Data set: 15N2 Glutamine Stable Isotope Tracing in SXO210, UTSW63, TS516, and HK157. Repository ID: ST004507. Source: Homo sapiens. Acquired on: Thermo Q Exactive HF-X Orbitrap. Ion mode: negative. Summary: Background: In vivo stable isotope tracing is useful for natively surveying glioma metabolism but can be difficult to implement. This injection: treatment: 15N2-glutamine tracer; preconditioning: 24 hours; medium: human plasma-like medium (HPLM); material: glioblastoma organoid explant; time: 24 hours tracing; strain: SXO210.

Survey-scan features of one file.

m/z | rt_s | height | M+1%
156.944 | 763 | 4.8e4 | -
318.921 | 763 | 4.8e4 | -
144.030 | 763 | 4.4e4 | -
213.186 | 763 | 4.2e4 | -
131.082 | 763 | 3.8e4 | -
77.040 | 764 | 2.3e5 | -
143.071 | 764 | 1.9e5 | -
292.891 | 764 | 1.4e5 | -
276.931 | 764 | 1.0e5 | -
163.061 | 764 | 8.9e4 | -
196.065 | 764 | 7.1e4 | -
220.887 | 764 | 5.2e4 | -
237.091 | 764 | 4.6e4 | -
199.134 | 764 | 4.4e4 | -
100.985 | 765 | 2.3e5 | -
165.036 | 765 | 1.8e5 | -
116.959 | 765 | 9.5e4 | -
115.004 | 765 | 8.6e4 | -
154.965 | 765 | 6.6e4 | -
99.045 | 765 | 4.1e4 | -
77.806 | 765 | 4.0e4 | -
240.871 | 767 | 9.0e4 | -
328.984 | 767 | 6.4e4 | -
337.898 | 767 | 5.9e4 | -
156.067 | 767 | 5.4e4 | -
326.187 | 767 | 5.4e4 | -
255.238 | 767 | 4.7e4 | -
456.857 | 767 | 4.3e4 | -
305.023 | 767 | 4.3e4 | -
108.022 | 767 | 4.2e4 | -
141.013 | 767 | 3.9e4 | -
165.035 | 770 | 1.8e5 | -
225.240 | 770 | 1.6e5 | -
119.060 | 770 | 1.3e5 | -
310.902 | 770 | 1.1e5 | -
194.856 | 770 | 9.2e4 | -
572.843 | 770 | 6.1e4 | -
116.952 | 770 | 5.9e4 | -
282.958 | 770 | 5.0e4 | -
147.029 | 770 | 4.7e4 | -
129.038 | 770 | 4.2e4 | -
434.928 | 770 | 3.8e4 | -
166.029 | 770 | 3.8e4 | -
71.014 | 771 | 4.6e4 | -
269.212 | 773 | 5.1e4 | -
185.155 | 773 | 4.9e4 | -
173.082 | 773 | 4.8e4 | -
137.024 | 774 | 6.4e5 | -
75.009 | 774 | 5.4e5 | -
115.040 | 774 | 4.8e5 | -
87.009 | 774 | 4.5e5 | -
78.959 | 774 | 3.4e5 | -
88.004 | 774 | 3.2e5 | -
102.020 | 774 | 2.5e5 | -
88.040 | 774 | 2.1e5 | -
129.019 | 774 | 1.6e5 | -
157.994 | 774 | 1.1e5 | -
109.041 | 774 | 1.0e5 | -
153.030 | 774 | 8.9e4 | -
124.004 | 774 | 8.2e4 | -
115.015 | 774 | 7.9e4 | -
127.001 | 774 | 7.7e4 | -
83.025 | 774 | 7.4e4 | -
155.037 | 774 | 6.2e4 | -
234.976 | 774 | 5.7e4 | -
247.022 | 774 | 5.7e4 | -
207.051 | 774 | 5.6e4 | -
233.979 | 774 | 4.7e4 | -
312.172 | 774 | 4.4e4 | -
258.975 | 774 | 4.4e4 | -
156.030 | 774 | 4.4e4 | -
101.080 | 774 | 4.2e4 | -
288.909 | 774 | 3.9e4 | -
164.035 | 777 | 6.1e4 | -
177.040 | 777 | 4.0e4 | -
225.242 | 778 | 1.8e5 | -
77.040 | 779 | 2.5e5 | -
358.018 | 779 | 1.3e5 | -
306.076 | 779 | 1.2e5 | -
171.066 | 779 | 9.5e4 | -
99.009 | 779 | 8.5e4 | -
401.982 | 779 | 6.1e4 | -
263.012 | 779 | 5.1e4 | -
131.071 | 779 | 4.7e4 | -
109.942 | 779 | 4.7e4 | -
94.972 | 779 | 4.6e4 | -
240.051 | 780 | 3.3e5 | 15
342.044 | 780 | 3.1e5 | -
157.123 | 780 | 3.0e5 | -
110.025 | 780 | 2.9e5 | -
166.018 | 780 | 8.0e4 | -
265.944 | 780 | 7.9e4 | -
123.036 | 780 | 7.7e4 | -
238.108 | 780 | 7.3e4 | -
284.041 | 780 | 6.6e4 | -
196.061 | 780 | 5.9e4 | -
96.977 | 780 | 5.6e4 | -
154.014 | 780 | 5.1e4 | -
156.944 | 780 | 4.7e4 | -
216.854 | 780 | 4.6e4 | -
200.912 | 780 | 4.3e4 | -
260.975 | 780 | 4.1e4 | -
77.862 | 780 | 4.0e4 | -
168.027 | 782 | 1.0e5 | -
364.026 | 782 | 7.5e4 | -
380.000 | 782 | 6.7e4 | -
113.061 | 782 | 5.4e4 | -
408.891 | 782 | 5.0e4 | -
334.969 | 782 | 4.7e4 | -
116.043 | 782 | 3.8e4 | -
126.017 | 784 | 4.3e5 | -
232.979 | 784 | 4.0e5 | -
208.934 | 784 | 3.9e5 | -
157.087 | 784 | 1.6e5 | -
187.001 | 784 | 1.2e5 | -
303.055 | 784 | 1.2e5 | -
111.009 | 784 | 9.7e4 | -
254.961 | 784 | 9.0e4 | -
86.025 | 784 | 8.8e4 | -
351.012 | 784 | 7.7e4 | -
247.022 | 784 | 5.8e4 | -
154.087 | 784 | 5.3e4 | -
87.020 | 784 | 5.1e4 | -
121.037 | 784 | 4.9e4 | -
116.072 | 784 | 4.6e4 | -
234.872 | 784 | 4.6e4 | -
225.062 | 784 | 4.5e4 | -
510.875 | 784 | 4.3e4 | -
180.088 | 784 | 4.0e4 | -
118.051 | 784 | 3.8e4 | -
112.985 | 785 | 1.9e5 | -
235.953 | 785 | 7.4e4 | -
335.902 | 785 | 4.4e4 | -
137.035 | 787 | 7.7e4 | -
99.020 | 787 | 6.9e4 | -
237.871 | 787 | 5.9e4 | -
164.463 | 787 | 5.5e4 | -
80.917 | 787 | 5.1e4 | -
323.038 | 787 | 4.1e4 | -
154.947 | 788 | 6.5e5 | -
93.034 | 788 | 5.0e5 | -
173.957 | 788 | 3.1e5 | 18
325.184 | 788 | 2.7e5 | 16
210.931 | 788 | 2.2e5 | -
336.898 | 788 | 1.9e5 | 23
156.998 | 788 | 1.8e5 | -
194.910 | 788 | 1.6e5 | -
196.902 | 788 | 1.6e5 | -
196.976 | 788 | 1.2e5 | -
227.201 | 788 | 9.1e4 | -
352.997 | 788 | 7.6e4 | -
184.938 | 788 | 7.5e4 | -
187.097 | 788 | 7.0e4 | -
194.957 | 788 | 7.0e4 | -
418.901 | 788 | 6.9e4 | -
298.932 | 788 | 6.2e4 | -
128.037 | 788 | 5.7e4 | -
274.947 | 788 | 5.6e4 | -
282.207 | 788 | 5.2e4 | -
389.891 | 788 | 4.6e4 | -
270.935 | 788 | 4.4e4 | -
212.979 | 788 | 3.9e4 | -
115.076 | 789 | 2.5e5 | 11
114.936 | 789 | 2.4e5 | -
225.242 | 789 | 2.1e5 | -
76.970 | 789 | 1.9e5 | -
96.009 | 789 | 1.3e5 | -
165.983 | 789 | 9.7e4 | -
163.061 | 789 | 7.9e4 | -
123.009 | 789 | 7.8e4 | -
344.958 | 789 | 6.6e4 | -
238.870 | 789 | 5.6e4 | -
438.900 | 789 | 5.3e4 | -
164.463 | 789 | 5.2e4 | -
112.999 | 791 | 3.0e5 | -
114.980 | 791 | 1.8e5 | -
131.035 | 791 | 1.3e5 | -
78.919 | 791 | 6.4e4 | -
265.948 | 791 | 5.3e4 | -
154.014 | 791 | 5.3e4 | -
276.943 | 791 | 5.1e4 | -
121.031 | 792 | 4.3e5 | -
416.962 | 793 | 1.3e5 | -
99.009 | 793 | 1.0e5 | -
239.140 | 793 | 5.8e4 | -
360.990 | 793 | 5.7e4 | -
77.817 | 793 | 4.2e4 | -
94.993 | 794 | 4.9e5 | -
101.024 | 794 | 4.0e5 | -
156.001 | 794 | 2.6e5 | -
165.026 | 794 | 2.5e5 | -
198.954 | 794 | 1.9e5 | -
164.012 | 794 | 1.9e5 | -
85.029 | 794 | 9.3e4 | -
155.037 | 794 | 7.3e4 | -
162.020 | 794 | 5.6e4 | -
121.054 | 795 | 2.2e5 | -
312.172 | 795 | 5.1e4 | -
118.009 | 796 | 5.3e4 | -
121.039 | 798 | 7.0e4 | -
